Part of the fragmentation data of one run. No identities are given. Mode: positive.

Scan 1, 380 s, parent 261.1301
	72.1066, 5
	92.9080, 8
	97.0314, 5
	98.0575, 7
	132.1032, 11
	144.1001, 7
	149.0931, 6
	170.0269, 6
	181.0829, 5
	183.0999, 5
	193.0469, 6
	196.9531, 5
	199.9306, 7
	199.9503, 9
	200.1389, 6
	202.0299, 9
	203.0455, 7
	207.0625, 7
	210.1066, 6
	210.9296, 7
	211.1089, 6
	212.9114, 6
	215.0893, 6
	225.0387, 6
	227.0856, 7
	229.0875, 5
	245.0950, 6
	250.9312, 7
	251.1298, 6
	259.1282, 6
	261.1310, 100

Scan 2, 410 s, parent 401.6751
	140.0668, 4
	144.0186, 4
	164.0359, 4
	165.0674, 4
	185.0898, 4
	196.0553, 5
	215.0217, 6
	217.7504, 5
	296.1097, 4
	309.1343, 5
	333.8755, 5
	338.1447, 4
	340.1563, 5
	344.1375, 4
	344.8222, 4
	345.1336, 4
	365.1572, 4
	367.1272, 5
	368.1260, 4
	370.1501, 5
	370.6507, 4
	371.1797, 6
	371.6630, 4
	374.8507, 4
	378.6737, 25
	378.7838, 4
	380.6609, 4
	381.1931, 4
	382.1535, 4
	384.1414, 6
	391.0525, 4
	393.1535, 7
	399.1562, 6
	400.0936, 7
	401.6726, 100

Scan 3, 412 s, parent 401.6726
	112.0741, 3
	130.0554, 3
	137.0669, 5
	140.0269, 4
	171.0742, 3
	185.0914, 8
	204.0888, 3
	213.0845, 5
	239.0932, 3
	256.0645, 3
	257.1134, 3
	258.1005, 4
	281.1421, 3
	321.1192, 8
	326.1133, 3
	330.1454, 4
	335.1025, 3
	344.1346, 3
	350.0060, 3
	350.9934, 3
	353.1505, 8
	354.0165, 4
	365.6788, 4
	367.1299, 11
	372.1624, 4
	378.6705, 19
	379.1700, 9
	379.6702, 8
	380.1738, 6
	385.1469, 3
	387.1465, 3
	388.1811, 3
	390.1778, 4
	393.6645, 5
	400.1634, 4
	401.6733, 100

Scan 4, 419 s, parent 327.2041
	100.9100, 7
	124.1478, 8
	128.0320, 8
	130.0870, 8
	131.0652, 8
	133.0817, 7
	136.0694, 12
	147.0900, 7
	173.0951, 9
	175.0304, 7
	175.1621, 10
	177.1051, 15
	179.0957, 8
	196.0972, 11
	197.0983, 13
	200.1135, 7
	206.0927, 10
	218.1180, 7
	219.1569, 8
	221.1278, 7
	221.1710, 8
	239.1118, 12
	241.9950, 7
	249.2723, 10
	256.1378, 8
	279.1434, 9
	285.2815, 12
	289.1273, 9
	295.0836, 10
	299.1490, 8
	308.3060, 7
	309.1663, 7
	312.1974, 7
	316.0883, 7
	325.1372, 22
	327.2057, 100

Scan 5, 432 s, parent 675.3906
	120.0093, 11
	217.1373, 10
	236.0930, 12
	237.0805, 9
	247.8257, 9
	273.9108, 9
	283.0476, 9
	300.6897, 11
	301.9680, 11
	308.3340, 11
	312.0848, 8
	326.1063, 9
	349.0147, 10
	349.0610, 8
	349.1852, 100
	350.1918, 33
	351.1884, 12
	353.7621, 9
	367.1687, 9
	376.9775, 10
	381.1548, 10
	412.1267, 10
	423.9890, 9
	487.1506, 9
	488.2187, 8
	496.1135, 9
	513.8421, 10
	544.0784, 12
	572.5042, 12
	575.0214, 9
	614.1426, 10
	620.0311, 12
	629.9128, 10
	641.7468, 9
	655.4477, 9
	655.6516, 9

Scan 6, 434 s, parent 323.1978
	58.9351, 32
	92.0618, 23
	109.8758, 31
	111.0934, 31
	112.1068, 37
	120.0876, 30
	145.0739, 29
	146.0922, 25
	159.0508, 28
	163.0840, 25
	168.1193, 29
	171.0012, 29
	171.0533, 25
	171.0845, 25
	173.0989, 36
	183.0836, 28
	187.1014, 29
	191.0867, 28
	199.0742, 31
	199.9162, 25
	204.0999, 46
	205.1050, 28
	209.1322, 26
	221.0899, 30
	226.1175, 25
	247.0990, 24
	249.8851, 36
	256.1366, 48
	261.1363, 23
	261.3045, 27
	263.7586, 33
	264.1218, 100
	279.1797, 30
	285.2717, 25
	307.1304, 25
	323.1969, 52

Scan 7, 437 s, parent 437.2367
	91.0770, 8
	120.0743, 7
	130.0482, 7
	132.1013, 10
	136.0792, 8
	153.0284, 8
	173.0265, 7
	173.0815, 9
	195.1120, 23
	196.1403, 8
	218.0408, 9
	220.0705, 7
	223.1013, 8
	228.9842, 11
	229.1137, 7
	246.1233, 7
	257.9622, 9
	266.1392, 8
	267.9508, 7
	268.1529, 7
	274.1471, 8
	296.1521, 7
	312.1358, 9
	327.2059, 7
	340.2071, 10
	359.9721, 13
	363.6710, 7
	366.2070, 9
	375.2200, 7
	397.8666, 7
	405.2009, 7
	408.9676, 7
	413.0915, 7
	416.1571, 9
	420.1765, 7
	437.2320, 100

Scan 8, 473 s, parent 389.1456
	50.9858, 7
	106.0728, 6
	110.0952, 6
	113.0193, 7
	119.0237, 6
	143.0341, 7
	154.0550, 8
	155.0521, 7
	156.0650, 7
	161.0572, 6
	176.0273, 7
	203.0681, 6
	204.0492, 8
	210.0316, 9
	232.0978, 7
	234.0790, 8
	235.0880, 8
	251.0731, 10
	254.0224, 6
	257.0854, 14
	258.0912, 7
	266.0914, 100
	267.0567, 6
	267.0917, 13
	268.0138, 7
	268.0887, 6
	269.0738, 7
	277.1784, 7
	281.9839, 6
	282.0258, 6
	285.0637, 10
	299.1801, 6
	300.0318, 7
	305.0490, 7
	320.0784, 6
	331.0728, 8

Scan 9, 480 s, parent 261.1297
	98.0751, 7
	120.9705, 9
	125.0943, 7
	137.0402, 6
	139.0489, 13
	149.1003, 6
	157.0161, 8
	159.0628, 8
	165.0957, 8
	175.0797, 9
	177.0717, 8
	193.0259, 6
	211.0991, 5
	217.9886, 8
	218.0503, 8
	223.0693, 9
	229.1114, 7
	240.1623, 8
	257.1268, 7
	261.1316, 100

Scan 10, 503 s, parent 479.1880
	108.1055, 5
	111.0829, 5
	158.0902, 6
	168.1115, 4
	202.0861, 4
	206.9676, 5
	211.0998, 4
	212.1856, 4
	217.7593, 5
	228.8191, 4
	237.0539, 4
	240.0203, 4
	242.1061, 5
	248.0793, 10
	250.2943, 4
	251.0127, 4
	251.0348, 5
	251.0877, 100
	252.0916, 23
	252.1379, 11
	253.1035, 8
	269.0933, 12
	279.2162, 6
	321.0613, 5
	339.1367, 5
	342.1452, 5
	343.0994, 4
	367.1797, 4
	371.1379, 6
	447.1566, 4
	452.1621, 4
	459.0699, 4
	461.1234, 5
	467.7416, 4
	471.6713, 6
	476.1862, 4

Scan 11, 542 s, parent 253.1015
	113.0637, 8
	126.9645, 7
	143.9186, 8
	150.9067, 6
	153.0661, 7
	167.1172, 7
	167.9235, 6
	168.9179, 8
	174.1495, 8
	176.1698, 9
	177.0983, 6
	180.0779, 7
	181.9141, 7
	183.9118, 6
	185.9251, 6
	189.0838, 7
	193.9757, 7
	195.9148, 4
	196.0574, 6
	200.0066, 7
	201.1397, 10
	201.9196, 9
	202.8284, 6
	206.0556, 8
	208.0517, 9
	211.2101, 7
	213.9229, 8
	226.9326, 6
	229.0845, 8
	232.9962, 9
	234.1551, 11
	235.0959, 9
	236.0694, 17
	236.9342, 6
	251.0876, 13
	253.1006, 100

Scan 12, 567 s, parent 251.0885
	57.0441, 16
	103.0323, 10
	113.9627, 15
	116.9029, 13
	121.0274, 11
	126.9846, 12
	132.0125, 15
	136.0447, 13
	137.0937, 11
	163.0713, 12
	166.9986, 15
	169.7932, 11
	175.1119, 16
	176.0666, 11
	180.0477, 13
	184.8382, 10
	194.9052, 12
	205.0480, 12
	205.1364, 16
	209.0886, 10
	209.9823, 14
	224.1118, 12
	231.0707, 11
	233.0779, 16
	233.1158, 11
	241.0947, 15
	246.9990, 12
	251.0896, 100

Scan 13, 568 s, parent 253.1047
	73.9349, 2
	107.0446, 2
	120.0638, 2
	126.9510, 2
	136.0448, 2
	141.0179, 2
	142.8651, 2
	147.0779, 2
	150.9873, 2
	154.2032, 2
	176.0826, 2
	177.0585, 2
	183.9049, 2
	186.9659, 2
	189.0399, 2
	192.9292, 2
	194.1281, 2
	196.1159, 2
	199.2248, 2
	200.9393, 2
	208.0746, 2
	210.0892, 2
	210.9844, 2
	213.9198, 2
	213.9552, 2
	225.1312, 2
	231.1828, 2
	233.0815, 4
	235.0960, 2
	236.0991, 2
	236.9347, 2
	238.0972, 2
	238.9302, 2
	251.0903, 21
	253.1041, 100

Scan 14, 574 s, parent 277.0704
	102.0469, 5
	115.0511, 5
	116.9870, 4
	138.0253, 4
	149.0238, 4
	161.0533, 7
	172.0520, 5
	174.0786, 5
	175.0763, 7
	187.0721, 4
	203.9326, 5
	206.0521, 5
	209.0520, 4
	213.1148, 5
	214.0339, 5
	214.9311, 5
	215.0322, 4
	216.0420, 8
	216.9087, 5
	216.9380, 6
	218.0515, 7
	221.1119, 4
	227.0406, 4
	228.9791, 4
	234.0485, 5
	235.9585, 4
	236.9317, 6
	244.0402, 4
	250.2034, 4
	256.9222, 4
	257.0753, 6
	258.1487, 4
	259.0579, 18
	260.0680, 7
	274.9364, 4
	277.0709, 100

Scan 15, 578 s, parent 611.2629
	77.0071, 11
	128.1714, 8
	142.1426, 8
	178.8664, 9
	197.1119, 7
	241.2242, 8
	295.1404, 5
	296.1542, 14
	309.0538, 8
	314.1129, 10
	316.1197, 9
	317.1257, 100
	318.1259, 43
	319.1312, 12
	320.2308, 7
	423.0134, 8
	423.0871, 10
	450.1454, 9
	462.8557, 10
	594.1970, 7
	609.3063, 8

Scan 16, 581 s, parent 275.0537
	102.1049, 7
	121.0688, 5
	129.0675, 6
	145.0690, 6
	153.0680, 6
	168.0804, 5
	168.9227, 6
	173.0581, 13
	175.0327, 6
	176.0664, 5
	182.0918, 8
	183.9083, 6
	191.0287, 7
	192.0382, 12
	193.0493, 7
	197.0894, 6
	198.0966, 6
	200.0455, 6
	201.0529, 5
	202.0605, 7
	208.8760, 5
	212.9689, 7
	213.1083, 7
	228.1029, 18
	229.0456, 12
	229.1001, 6
	230.8919, 6
	236.9342, 6
	238.9390, 6
	241.1109, 7
	242.0192, 6
	244.0951, 5
	253.9378, 5
	259.0610, 6
	273.0972, 7
	275.0547, 100

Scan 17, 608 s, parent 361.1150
	61.9413, 5
	164.0386, 8
	211.0537, 5
	221.1205, 6
	243.8033, 4
	250.0929, 7
	250.1389, 4
	260.0517, 5
	274.9130, 4
	275.0793, 33
	276.0796, 10
	277.0804, 5
	279.0901, 4
	306.2927, 5
	320.9011, 6
	323.8206, 6
	337.0217, 6
	344.7606, 4
	356.1280, 4
	361.1140, 100

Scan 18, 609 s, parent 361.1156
	132.1384, 7
	149.0250, 8
	178.9625, 7
	181.1632, 8
	196.0825, 8
	202.0440, 9
	209.0794, 5
	225.7409, 8
	260.1479, 8
	268.8452, 6
	275.0795, 25
	276.0748, 9
	277.1021, 7
	280.1187, 7
	302.8958, 6
	316.7009, 8
	320.8978, 7
	337.9543, 7
	343.0905, 6
	359.1545, 13
	361.1155, 100

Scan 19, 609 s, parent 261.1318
	110.0680, 9
	150.9702, 9
	159.9804, 8
	164.0311, 11
	176.9682, 7
	177.9017, 7
	196.0658, 9
	213.1118, 8
	217.0201, 6
	221.9146, 10
	222.0451, 9
	223.0932, 7
	232.0037, 7
	233.0295, 9
	234.9445, 8
	241.2649, 6
	261.1315, 100

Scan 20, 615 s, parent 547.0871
	69.8912, 4
	94.9952, 4
	102.0729, 3
	130.0645, 3
	210.1207, 3
	225.1669, 3
	236.0683, 3
	246.0427, 3
	274.0455, 33
	275.0492, 8
	319.1599, 3
	321.0615, 3
	323.0903, 4
	336.0723, 3
	367.1112, 3
	376.7299, 3
	419.7534, 3
	420.0430, 3
	436.8175, 4
	442.0746, 3
	445.0339, 3
	453.0939, 4
	459.0629, 5
	460.0130, 3
	460.0732, 3
	463.0733, 4
	464.7936, 4
	503.0578, 4
	504.0668, 3
	529.0706, 5
	536.1728, 4
	544.0446, 4
	544.3008, 3
	545.0728, 7
	545.3228, 3
	547.0865, 100

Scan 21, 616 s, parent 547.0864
	133.0894, 4
	146.0970, 5
	166.0867, 4
	169.0781, 4
	193.0976, 5
	200.0429, 4
	230.8831, 5
	245.0417, 7
	246.0646, 5
	274.0464, 40
	275.0516, 6
	286.0926, 5
	313.3445, 4
	359.0522, 3
	371.7974, 3
	372.0546, 3
	377.0660, 4
	442.1790, 4
	452.7083, 4
	459.0722, 4
	472.0043, 4
	473.0816, 4
	473.1855, 4
	476.0657, 5
	478.4996, 4
	486.1578, 3
	490.5517, 5
	502.0890, 4
	504.0825, 5
	508.8234, 4
	517.0665, 5
	527.7537, 3
	538.2024, 3
	544.8998, 3
	545.0759, 7
	547.0833, 100

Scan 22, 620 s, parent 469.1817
	48.9194, 3
	106.8592, 4
	127.0675, 3
	149.0928, 4
	195.0245, 4
	213.0899, 4
	220.0030, 4
	235.7410, 5
	239.0437, 3
	243.0112, 3
	245.0508, 4
	246.8175, 3
	257.0753, 100
	258.0796, 30
	259.0828, 11
	260.2599, 3
	275.0843, 3
	335.0293, 4
	397.2562, 4
	415.1215, 5
	426.1467, 3
	435.0511, 4
	449.1494, 3

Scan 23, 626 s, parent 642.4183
	88.8797, 4
	127.0519, 4
	154.1598, 4
	199.1818, 12
	200.1817, 3
	201.1230, 10
	203.1941, 3
	225.1968, 3
	227.1747, 5
	228.1724, 4
	229.1136, 9
	263.0966, 3
	267.2413, 7
	279.1756, 6
	286.1378, 12
	287.1399, 8
	295.2359, 4
	312.0672, 3
	342.1952, 5
	354.2030, 5
	371.2260, 4
	381.2166, 4
	399.2208, 7
	418.2747, 4
	443.1132, 3
	467.2852, 7
	512.2994, 4
	513.2962, 4
	530.2003, 3
	539.2145, 3
	571.7424, 3
	597.3940, 7
	607.3715, 4
	625.3870, 10
	626.3866, 7
	642.4166, 100

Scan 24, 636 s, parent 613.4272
	47.9996, 11
	115.0889, 14
	152.0632, 10
	157.0614, 9
	170.1866, 10
	172.0288, 9
	172.1202, 8
	198.1227, 13
	202.1241, 10
	215.1401, 10
	216.1356, 24
	232.7931, 9
	251.0577, 10
	257.2210, 30
	258.2411, 8
	267.1602, 10
	285.2199, 10
	292.2159, 9
	303.1626, 17
	311.2120, 9
	311.2784, 10
	326.1933, 10
	334.2405, 9
	365.2574, 10
	392.2238, 9
	392.2868, 9
	444.0449, 9
	467.1881, 10
	499.3472, 12
	510.0874, 9
	513.1622, 11
	513.7711, 11
	531.7959, 9
	570.9588, 9
	606.7186, 10
	613.4307, 100

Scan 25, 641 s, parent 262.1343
	70.0794, 67
	165.9716, 60
	177.0931, 76
	195.1028, 62
	203.0298, 84
	215.7963, 74
	232.0736, 100
	257.9889, 90
	259.9427, 98
	262.1380, 86

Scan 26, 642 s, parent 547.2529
	121.0452, 7
	149.0932, 6
	186.1099, 6
	243.0647, 5
	258.2097, 5
	302.1172, 5
	310.2701, 6
	317.1087, 5
	345.8153, 5
	348.7195, 5
	384.0284, 5
	411.0290, 5
	428.1718, 5
	442.2681, 6
	462.0825, 5
	483.3151, 5
	483.9147, 5
	485.1546, 5
	485.2160, 5
	500.7710, 5
	505.0246, 8
	510.3208, 5
	517.0850, 6
	519.2539, 6
	520.2547, 6
	530.3141, 5
	543.0536, 5
	544.2464, 6
	544.9476, 6
	547.2545, 100

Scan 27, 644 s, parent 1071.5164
	299.1320, 6
	357.2599, 6
	416.8802, 6
	512.7423, 6
	525.2840, 6
	544.2506, 6
	544.7399, 16
	545.2444, 4
	546.4921, 5
	547.2504, 100
	548.1766, 6
	548.2571, 21
	549.2581, 32
	550.2487, 4
	652.2014, 7
	943.9827, 5
	947.2755, 6

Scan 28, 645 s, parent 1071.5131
	132.0490, 9
	227.1482, 7
	472.0906, 6
	520.1499, 7
	525.2802, 5
	528.2703, 8
	534.5699, 6
	542.2732, 6
	544.2455, 6
	544.7280, 6
	547.2513, 100
	548.2529, 31
	548.3198, 8
	549.2781, 12
	550.2440, 8
	768.6901, 6
	934.0941, 6
	1008.4022, 7
	1040.1871, 6

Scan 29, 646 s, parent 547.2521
	136.0145, 4
	143.0839, 5
	147.1140, 5
	162.9417, 5
	179.0529, 6
	179.9916, 4
	219.0536, 7
	281.8933, 4
	283.1679, 5
	312.1866, 4
	325.7467, 7
	413.4567, 5
	432.1171, 4
	433.6949, 5
	442.1917, 4
	461.9702, 4
	470.4447, 5
	486.1184, 4
	491.5883, 4
	491.9370, 5
	499.5369, 4
	501.2020, 4
	503.6557, 5
	504.6567, 4
	504.8580, 4
	505.1442, 4
	508.2445, 4
	508.9043, 5
	509.0255, 4
	519.2473, 5
	536.9980, 6
	537.6808, 4
	544.2433, 5
	545.0689, 4
	545.3414, 5
	547.2516, 100

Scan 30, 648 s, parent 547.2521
	122.0325, 7
	123.0306, 9
	168.1326, 9
	169.0914, 8
	233.0693, 6
	234.9021, 6
	253.3142, 7
	261.1154, 7
	301.0146, 8
	313.1093, 7
	319.1570, 6
	322.9443, 6
	335.2379, 7
	336.1751, 6
	379.1529, 6
	381.3341, 7
	389.2766, 7
	391.2897, 6
	405.7559, 6
	412.4060, 8
	421.7711, 6
	424.2067, 6
	447.1956, 8
	463.4825, 7
	466.7748, 8
	476.8825, 8
	484.9134, 7
	486.9755, 7
	489.2181, 6
	495.7595, 6
	501.4883, 7
	523.0559, 8
	529.1183, 6
	544.7524, 6
	545.7470, 7
	547.2513, 100

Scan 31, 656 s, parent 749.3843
	190.0786, 5
	258.0432, 4
	283.9996, 5
	304.0331, 5
	352.0648, 4
	363.1716, 4
	416.2180, 5
	454.2349, 4
	459.2153, 28
	460.2258, 11
	472.2560, 4
	507.2659, 4
	526.2733, 4
	531.2675, 4
	536.5606, 4
	537.0911, 5
	540.2045, 5
	551.2891, 4
	568.8151, 4
	573.1191, 5
	588.2506, 4
	594.3148, 4
	604.3115, 11
	605.3124, 7
	606.2766, 9
	632.3010, 23
	633.3143, 18
	635.3347, 5
	650.3189, 21
	651.3226, 6
	652.3181, 10
	705.3674, 9
	706.3394, 9
	706.3833, 10
	728.4261, 4
	749.3837, 100

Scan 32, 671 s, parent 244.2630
	46.0289, 6
	55.0382, 4
	92.0294, 6
	105.0911, 6
	114.1370, 6
	152.9107, 5
	176.9763, 5
	184.0301, 5
	192.0565, 5
	204.9199, 5
	219.0536, 5
	233.7469, 5
	241.2214, 5
	242.2861, 18
	244.2618, 100

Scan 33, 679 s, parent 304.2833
	82.1159, 3
	104.0646, 4
	109.1220, 2
	122.0804, 3
	153.0388, 3
	163.0562, 3
	169.1275, 3
	183.9249, 3
	197.8506, 3
	215.1009, 3
	217.2400, 4
	220.9372, 3
	222.2735, 4
	226.9326, 3
	227.8818, 3
	239.1395, 4
	246.8960, 3
	256.2617, 7
	257.2635, 3
	260.1126, 3
	263.9102, 3
	269.1880, 4
	269.2762, 3
	278.9772, 3
	280.1419, 3
	291.9806, 3
	302.3036, 2
	304.2835, 100

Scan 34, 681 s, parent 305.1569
	55.9307, 5
	123.1098, 5
	131.9850, 5
	167.0347, 5
	184.9519, 6
	245.8899, 4
	246.9021, 7
	249.1276, 5
	256.2642, 6
	262.8545, 5
	270.1749, 5
	286.2846, 6
	303.0549, 5
	303.2663, 5
	305.1575, 100

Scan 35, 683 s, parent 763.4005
	77.9338, 2
	306.1601, 2
	309.8241, 2
	316.1551, 2
	358.0533, 2
	372.7036, 2
	408.1975, 2
	415.1950, 2
	426.1975, 2
	445.0756, 2
	445.1218, 2
	454.0431, 2
	459.2197, 19
	460.2287, 5
	461.2306, 3
	525.9963, 2
	539.2833, 4
	540.2934, 2
	545.0854, 2
	547.2810, 2
	569.1509, 2
	601.6871, 2
	604.3052, 5
	605.3229, 3
	632.3044, 19
	633.3100, 4
	634.2843, 4
	638.3514, 4
	650.3130, 11
	651.3233, 6
	664.3479, 3
	675.4027, 2
	719.3770, 4
	733.3911, 2
	740.9348, 2
	763.3990, 100

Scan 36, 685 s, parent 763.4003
	278.1532, 1
	315.7096, 1
	340.7258, 1
	362.1703, 1
	408.1948, 1
	413.2171, 1
	421.0308, 1
	440.5193, 1
	443.2136, 1
	459.2225, 17
	460.2216, 3
	461.2267, 1
	472.2485, 1
	539.2828, 3
	540.2854, 1
	543.3169, 1
	588.2732, 1
	604.3123, 2
	605.3129, 2
	606.3002, 1
	632.3060, 7
	632.9581, 1
	633.3073, 3
	634.3127, 2
	638.3550, 1
	639.3475, 1
	639.8318, 1
	649.3347, 1
	650.3138, 9
	651.3184, 3
	652.3267, 1
	664.3436, 1
	719.3743, 3
	744.6620, 1
	760.8719, 1
	763.3987, 100

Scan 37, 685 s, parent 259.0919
	124.0391, 19
	143.8755, 19
	153.0929, 14
	154.8463, 17
	174.9013, 19
	187.1972, 14
	192.1006, 15
	195.9012, 24
	215.1036, 32
	226.7855, 19
	230.0040, 16
	241.0792, 16
	243.1945, 24
	257.1311, 16
	259.0898, 100

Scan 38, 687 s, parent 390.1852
	180.1038, 6
	186.0688, 6
	197.1261, 6
	203.0608, 8
	222.1028, 10
	232.1127, 8
	235.1366, 6
	238.1094, 7
	241.1102, 6
	248.2174, 6
	252.1273, 8
	264.9400, 7
	267.7301, 6
	290.8456, 5
	295.1279, 7
	316.1342, 6
	317.6648, 8
	325.1400, 6
	326.6671, 5
	332.1542, 5
	333.1452, 5
	345.1968, 5
	346.1293, 6
	350.2071, 6
	356.1543, 8
	370.1914, 5
	380.7079, 8
	383.1797, 17
	383.7019, 11
	390.1853, 100

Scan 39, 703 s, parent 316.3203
	45.0351, 3
	106.0891, 5
	131.0880, 3
	158.0152, 3
	158.0677, 3
	169.8995, 3
	170.1593, 3
	171.0794, 2
	175.1699, 2
	177.0716, 4
	198.0101, 3
	199.0870, 3
	200.0655, 3
	202.9728, 2
	229.0180, 3
	252.2600, 2
	258.1644, 3
	263.9043, 2
	273.8831, 3
	282.2745, 4
	284.7410, 2
	288.1736, 3
	288.9512, 2
	291.9025, 2
	296.0826, 3
	300.2966, 5
	301.3007, 2
	314.3025, 3
	316.3209, 100

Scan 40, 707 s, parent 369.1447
	126.8525, 6
	130.0692, 6
	134.0637, 13
	135.0878, 7
	157.0138, 7
	157.0836, 6
	159.0746, 12
	160.0745, 12
	161.0775, 7
	161.9045, 8
	173.0886, 6
	180.0453, 7
	183.0877, 7
	195.0833, 7
	197.1152, 6
	201.1185, 22
	201.1568, 7
	202.1196, 20
	203.0469, 7
	203.1282, 11
	210.0840, 7
	211.1228, 6
	212.1065, 7
	223.0748, 7
	225.1135, 7
	240.1003, 6
	263.0905, 7
	265.1056, 10
	278.1171, 13
	306.1433, 6
	307.8801, 7
	341.1479, 69
	342.1474, 36
	343.1543, 7
	350.1740, 7
	369.1441, 100

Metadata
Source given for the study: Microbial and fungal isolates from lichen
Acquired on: maXis
Study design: Microbial isolates (bacteria, fungi, cyanobacteria) were cultured from a Peltigera hymenina lichen on different agar media and extracted for LC-MS/MS. The data were co-networked with lichen scrape spectra to assign molecules to producer microbes.
Sample: material: agar culture extract
Dataset: Lichen isolates
